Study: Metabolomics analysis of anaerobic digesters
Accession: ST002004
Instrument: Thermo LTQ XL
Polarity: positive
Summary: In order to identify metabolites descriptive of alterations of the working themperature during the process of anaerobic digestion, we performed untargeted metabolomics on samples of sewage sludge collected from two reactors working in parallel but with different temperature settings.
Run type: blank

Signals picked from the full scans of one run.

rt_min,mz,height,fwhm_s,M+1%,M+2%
21.22,194.726,1.1e4,17,-,-
21.22,155.087,1.0e4,15,-,-
21.22,590.425,9.2e3,4,-,-
21.22,158.154,7.0e3,6,-,-
21.23,178.125,2.9e4,25,-,-
21.23,213.934,9.8e3,40,-,-
21.23,300.201,6.7e3,10,-,-
21.25,165.109,3.6e5,11,-,-
21.25,77.071,1.1e4,10,-,-
21.25,104.107,1.1e4,37,-,-
21.25,164.096,9.1e3,10,-,-
21.25,222.152,8.8e3,13,-,-
21.25,328.321,8.1e3,23,-,-
21.25,109.076,7.5e3,28,-,-
21.25,80.993,7.3e3,21,-,-
21.26,164.132,8.2e3,8,-,-
21.28,164.119,1.7e4,18,-,-
21.28,330.336,1.4e4,13,-,-
21.28,289.112,7.2e3,5,-,-
21.29,124.095,1.5e4,13,-,-
21.29,123.089,7.1e3,21,-,-
21.31,98.975,9.8e3,20,-,-
21.31,419.276,7.7e3,5,-,-
21.31,155.154,6.0e3,4,-,-
21.31,274.237,6.0e3,7,-,-
21.32,286.121,1.8e4,20,-,-
21.32,325.072,1.3e4,8,-,-
21.32,251.185,9.1e3,9,-,-
21.32,199.180,9.0e3,53,-,-
21.32,507.328,7.0e3,11,-,-
21.34,183.047,1.4e4,11,-,-
21.34,182.031,1.3e4,30,-,-
21.34,95.060,5.6e3,19,-,-
21.35,88.075,8.1e4,106,-,-
21.35,286.107,2.1e4,19,-,-
21.37,288.117,1.6e4,9,-,-
21.37,267.171,1.0e4,23,-,-
21.37,399.999,9.1e3,14,-,-
21.37,213.934,9.0e3,14,-,-
21.37,114.893,9.0e3,78,-,-
